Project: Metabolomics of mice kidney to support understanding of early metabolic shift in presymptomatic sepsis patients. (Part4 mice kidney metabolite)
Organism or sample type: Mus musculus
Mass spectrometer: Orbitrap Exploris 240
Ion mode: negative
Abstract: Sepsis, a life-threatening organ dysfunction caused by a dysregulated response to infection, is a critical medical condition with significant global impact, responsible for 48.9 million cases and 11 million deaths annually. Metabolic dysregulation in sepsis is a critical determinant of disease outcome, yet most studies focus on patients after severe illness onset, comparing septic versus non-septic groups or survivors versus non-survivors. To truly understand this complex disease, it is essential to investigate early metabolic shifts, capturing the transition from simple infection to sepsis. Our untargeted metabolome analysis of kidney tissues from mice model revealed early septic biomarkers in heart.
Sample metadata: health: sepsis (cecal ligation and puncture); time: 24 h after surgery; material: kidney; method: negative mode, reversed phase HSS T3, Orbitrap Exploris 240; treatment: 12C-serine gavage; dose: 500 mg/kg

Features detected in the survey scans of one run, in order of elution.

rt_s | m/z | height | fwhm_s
413 | 347.134 | 5.1e4 | 5
413 | 172.098 | 2.6e5 | 3
413 | 443.251 | 9.6e4 | 3
413 | 521.298 | 9.1e4 | 3
413 | 127.076 | 8.3e4 | 3
414 | 357.214 | 3.1e5 | 4
414 | 289.141 | 2.8e5 | 3
414 | 330.203 | 2.5e5 | 3
414 | 371.230 | 2.1e5 | 5
414 | 357.128 | 1.8e5 | 3
414 | 243.135 | 1.6e5 | 3
414 | 349.150 | 1.2e5 | 3
414 | 350.151 | 1.2e5 | 3
414 | 189.077 | 8.4e4 | 3
414 | 198.114 | 7.5e4 | 3
414 | 411.261 | 6.4e4 | 4
414 | 463.143 | 6.3e4 | 3
414 | 279.112 | 5.8e4 | 3
415 | 378.177 | 3.6e5 | 3
415 | 642.333 | 2.8e5 | 3
415 | 564.317 | 2.7e5 | 3
415 | 314.209 | 2.6e5 | 3
415 | 454.267 | 2.1e5 | 3
415 | 405.214 | 1.4e5 | 5
415 | 444.196 | 8.7e4 | 3
415 | 617.314 | 2.3e5 | 3
415 | 528.341 | 1.7e5 | 3
415 | 516.285 | 1.6e5 | 3
415 | 591.337 | 1.6e5 | 3
415 | 206.082 | 1.5e5 | 3
415 | 174.056 | 1.3e5 | 3
415 | 675.312 | 1.2e5 | 3
415 | 648.292 | 1.2e5 | 3
415 | 456.063 | 1.1e5 | 3
415 | 726.308 | 1.1e5 | 3
415 | 658.321 | 1.1e5 | 3
415 | 574.346 | 8.6e4 | 3
415 | 405.177 | 8.5e4 | 3
415 | 587.321 | 8.1e4 | 3
416 | 358.198 | 2.5e5 | 4
416 | 344.219 | 2.2e5 | 5
416 | 430.160 | 2.1e5 | 3
416 | 529.249 | 1.6e5 | 3
416 | 461.089 | 1.4e5 | 3
416 | 626.352 | 1.3e5 | 3
416 | 372.214 | 1.3e5 | 6
416 | 740.345 | 1.2e5 | 3
416 | 451.234 | 8.6e4 | 4
416 | 474.189 | 7.4e4 | 5
416 | 458.212 | 7.1e4 | 6
416 | 543.228 | 6.8e4 | 3
416 | 662.328 | 6.7e4 | 3
416 | 478.252 | 6.3e4 | 3
416 | 744.360 | 5.6e4 | 3
416 | 361.150 | 5.4e4 | 3
417 | 201.113 | 4.1e5 | 3
417 | 547.239 | 1.4e5 | 3
417 | 274.166 | 1.2e5 | 3
417 | 636.230 | 7.6e4 | 3
417 | 469.223 | 6.1e4 | 3
417 | 433.246 | 2.8e5 | 3
417 | 384.175 | 1.8e5 | 3
417 | 406.198 | 1.1e5 | 3
417 | 333.178 | 8.3e4 | 3
417 | 653.801 | 8.1e4 | 3
417 | 463.219 | 6.9e4 | 5
417 | 306.159 | 6.6e4 | 3
418 | 563.234 | 2.9e5 | 3
418 | 378.203 | 2.5e5 | 3
418 | 429.236 | 1.5e5 | 3
418 | 506.212 | 1.3e5 | 3
418 | 428.199 | 1.2e5 | 6
418 | 660.337 | 1.2e5 | 3
418 | 389.162 | 1.2e5 | 3
418 | 433.192 | 1.1e5 | 2
418 | 512.237 | 1.0e5 | 3
418 | 438.224 | 8.3e4 | 3
418 | 495.245 | 7.7e4 | 3
418 | 514.325 | 7.6e4 | 3
418 | 492.196 | 7.3e4 | 3
418 | 508.223 | 6.2e4 | 3
419 | 471.202 | 3.1e5 | 3
419 | 449.256 | 2.7e5 | 3
419 | 435.225 | 2.6e5 | 3
419 | 459.283 | 2.3e5 | 3
419 | 242.140 | 2.2e5 | 3
419 | 413.277 | 2.1e5 | 5
419 | 476.273 | 2.1e5 | 3
419 | 498.221 | 1.7e5 | 3
419 | 362.208 | 1.6e5 | 5
419 | 485.218 | 1.6e5 | 3
419 | 481.230 | 1.3e5 | 3
419 | 348.193 | 1.1e5 | 5
419 | 494.208 | 9.3e4 | 3
419 | 245.096 | 8.9e4 | 3
419 | 391.199 | 8.7e4 | 3
419 | 184.098 | 7.8e4 | 3
419 | 472.260 | 7.3e4 | 3
419 | 476.201 | 6.0e4 | 3
419 | 364.188 | 2.2e5 | 3
